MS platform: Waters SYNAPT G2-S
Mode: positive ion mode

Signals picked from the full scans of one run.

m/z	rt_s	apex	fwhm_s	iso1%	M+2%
374.2525	331	3.9e2	32	-	-
226.1438	335	1.1e3	57	-	-
699.3736	335	1.1e3	28	-	-
780.1497	335	9.7e2	57	-	-
233.0792	335	9.5e2	20	-	-
687.3158	335	6.6e2	20	-	-
294.2067	335	6.6e2	53	-	-
209.2009	335	6.4e2	139	-	-
147.1166	335	5.5e2	62	-	-
169.1005	335	5.5e2	37	-	-
195.1564	335	5.4e2	24	-	-
140.0024	335	5.2e2	81	-	-
101.0598	335	3.7e2	44	-	-
237.0790	335	3.2e2	28	-	-
723.5034	335	3.1e2	36	-	-
273.1667	339	1.3e3	77	-	-
699.3651	339	1.2e3	25	-	-
737.3214	339	6.2e2	20	-	-
184.0207	339	6.1e2	17	-	-
327.0796	339	6.0e2	53	-	-
363.3086	339	4.8e2	44	-	-
710.2040	339	4.8e2	45	-	-
234.1855	339	4.4e2	44	-	-
681.3577	339	4.3e2	32	-	-
605.2971	339	4.1e2	44	-	-
182.1904	343	1.2e3	89	-	-
233.0780	343	1.2e3	85	-	-
453.2059	343	7.6e2	57	-	-
727.2215	343	7.5e2	57	-	-
752.2313	343	7.1e2	65	-	-
348.3240	343	6.4e2	82	-	-
751.2166	343	6.4e2	28	-	-
543.1614	343	5.9e2	25	-	-
135.1180	343	5.9e2	85	-	-
280.1904	343	5.4e2	94	-	-
477.3570	343	5.4e2	49	-	-
255.2107	343	4.6e2	24	-	-
263.1381	343	4.6e2	28	-	-
163.0756	343	3.7e2	62	-	-
115.0544	343	3.6e2	60	-	-
237.2313	343	3.3e2	49	-	-
304.2115	348	1.3e3	33	-	-
213.1634	348	1.2e3	40	-	-
705.1297	348	1.2e3	69	62	55
261.1860	348	9.4e2	15	-	-
116.1073	348	8.9e2	17	-	-
128.0623	348	8.8e2	37	-	-
245.1534	348	8.3e2	37	-	-
469.2289	348	6.0e2	17	-	-
425.3233	348	5.4e2	20	-	-
305.1857	348	5.3e2	49	-	-
489.3178	348	5.3e2	15	-	-
567.3208	348	5.3e2	29	-	-
417.0326	348	4.5e2	32	-	-
483.2177	348	4.2e2	62	-	-
343.9919	348	4.0e2	40	-	-
153.0914	348	3.8e2	28	-	-
105.0700	348	3.7e2	33	-	-
468.3838	348	2.8e2	52	-	-
836.2267	351	1.2e3	49	-	-
227.1807	351	1.1e3	42	-	-
239.1792	351	1.1e3	20	-	-
323.1959	351	1.1e3	69	-	-
505.2065	351	9.7e2	37	-	-
682.3740	351	8.8e2	53	63	-
145.1011	351	7.8e2	49	-	-
259.1690	351	6.9e2	29	-	-
346.3098	351	6.4e2	105	-	-
225.1611	351	6.3e2	53	-	-
250.1913	351	5.9e2	32	-	-
183.1167	351	5.5e2	33	-	-
161.1328	351	5.5e2	44	-	-
125.0712	351	5.5e2	90	-	-
409.2929	351	5.4e2	15	-	-
283.1741	351	4.6e2	119	-	-
138.0915	351	4.5e2	102	-	-
141.0698	351	4.4e2	25	-	-
395.1671	351	4.4e2	40	-	-
413.2662	351	3.7e2	20	-	-
564.3580	351	3.7e2	57	-	-
592.3216	355	1.3e3	15	-	-
725.2270	355	1.2e3	29	-	-
610.3310	355	9.4e2	15	-	-
277.1043	355	9.1e2	97	-	-
241.1953	355	6.6e2	25	-	-
661.2582	355	6.6e2	37	-	-
173.1322	355	5.7e2	42	-	-
129.0541	355	5.5e2	28	-	-
487.5065	355	5.1e2	62	-	-
834.6130	355	5.0e2	20	-	-
806.5717	355	4.3e2	29	-	-
673.3474	355	4.0e2	28	-	-
166.1594	355	4.0e2	77	-	-
289.1400	355	3.8e2	57	-	-
187.1470	355	3.3e2	37	-	-
365.1562	360	1.4e3	77	-	-
322.2115	360	9.8e2	62	-	-
194.1175	360	7.6e2	126	-	-
429.2376	360	6.7e2	105	-	-
231.0844	360	5.9e2	42	-	-
485.2052	360	5.3e2	32	-	-
611.2577	360	5.3e2	25	-	-
786.5959	360	3.5e2	24	-	-
180.1020	360	2.9e2	33	-	-
556.2979	360	2.8e2	24	-	-
584.2360	363	1.1e3	17	-	-
321.1305	363	1.1e3	69	-	-
179.0354	363	1.0e3	24	-	-
203.1803	363	8.8e2	24	-	-
697.2041	363	8.6e2	45	-	-
725.2348	363	7.5e2	17	-	-
214.2533	363	5.8e2	57	-	-
181.0336	363	5.1e2	20	-	-
478.2601	363	5.0e2	32	-	-
496.2720	363	5.0e2	28	-	-
125.1078	363	4.4e2	137	-	-
354.2846	363	4.1e2	62	-	-
541.2580	363	3.4e2	45	-	-
311.2364	363	3.4e2	24	-	-
155.1180	363	3.0e2	20	-	-
668.3967	368	1.3e3	28	-	-
681.2357	368	1.2e3	17	-	-
224.1283	368	1.2e3	64	-	-
287.2358	368	1.0e3	17	-	-
726.2329	368	8.7e2	40	42	-
152.0581	368	7.9e2	17	-	-
261.1305	368	7.8e2	57	-	-
359.2577	368	7.0e2	25	-	-
244.1548	368	5.4e2	17	-	-
579.2908	368	3.9e2	52	-	-
281.1067	371	1.4e3	20	-	-
337.2750	371	1.2e3	32	-	-
237.1162	371	1.0e3	17	-	-
585.2803	371	9.9e2	21	-	-
409.1817	371	8.0e2	69	-	-
317.0630	371	6.0e2	32	-	-
155.0105	371	6.0e2	40	-	-
207.0328	371	5.7e2	62	-	-
638.3950	371	4.7e2	28	-	-
460.2515	371	4.7e2	35	-	-
453.2108	371	4.6e2	28	-	-
601.3313	376	1.4e3	15	-	-
235.0138	376	1.2e3	24	-	-
137.3221	376	1.2e3	20	-	-
725.2224	376	1.1e3	20	-	-
137.3482	376	9.0e2	20	-	-
346.9969	376	7.4e2	32	-	-
343.2957	376	7.1e2	85	-	-
222.1694	376	6.5e2	94	-	-
338.1850	376	6.1e2	15	-	-
137.2315	376	6.0e2	17	-	-
367.0548	376	4.9e2	17	-	-
375.2114	376	3.9e2	20	-	-
849.2158	376	3.3e2	17	-	-
339.2883	380	1.4e3	40	-	-
150.0776	380	1.2e3	17	-	-
219.0364	380	1.0e3	20	-	-
135.0666	380	8.9e2	17	-	-
563.2945	380	7.7e2	24	-	-
304.1333	380	7.7e2	15	-	-
648.3497	380	4.9e2	24	-	-
176.1280	380	4.2e2	57	-	-
195.1237	380	3.2e2	24	-	-
603.1137	380	3.0e2	25	-	-
388.3917	380	2.9e2	40	-	-
412.2829	383	1.2e3	28	-	-
652.3825	383	1.1e3	20	-	-
537.2776	383	1.1e3	40	-	-
178.1435	383	1.1e3	97	-	-
144.1020	383	7.4e2	15	-	-
498.2810	383	6.7e2	50	-	-
137.2045	383	5.6e2	20	-	-
137.1832	383	5.3e2	17	-	-
296.2949	383	4.8e2	48	-	-
172.0964	383	4.8e2	17	-	-
763.2257	383	4.7e2	48	-	-
174.0895	383	4.5e2	90	-	-
137.0726	383	4.4e2	17	-	-
191.0553	383	4.4e2	48	-	-
129.1028	383	4.1e2	28	-	-
652.3709	383	3.5e2	40	-	-
430.2949	388	1.2e3	28	-	-
313.0512	388	1.1e3	28	-	-
116.0707	388	1.1e3	53	-	-
171.1493	388	9.8e2	90	-	-
635.0601	388	9.2e2	32	-	-
327.1990	388	7.0e2	134	-	-
581.1284	388	5.7e2	25	-	-
837.2325	388	5.5e2	45	-	-
683.2916	388	5.3e2	17	-	-
192.1016	388	5.2e2	37	-	-
324.3255	388	5.1e2	32	-	-
759.5697	388	5.0e2	57	-	-
195.1579	388	5.0e2	57	-	-
118.1225	388	4.5e2	20	-	-
399.2502	388	4.3e2	97	-	-
625.3564	388	4.2e2	37	-	-
357.0121	388	3.9e2	25	-	-
204.1123	388	3.7e2	45	-	-
504.2709	388	3.6e2	15	-	-
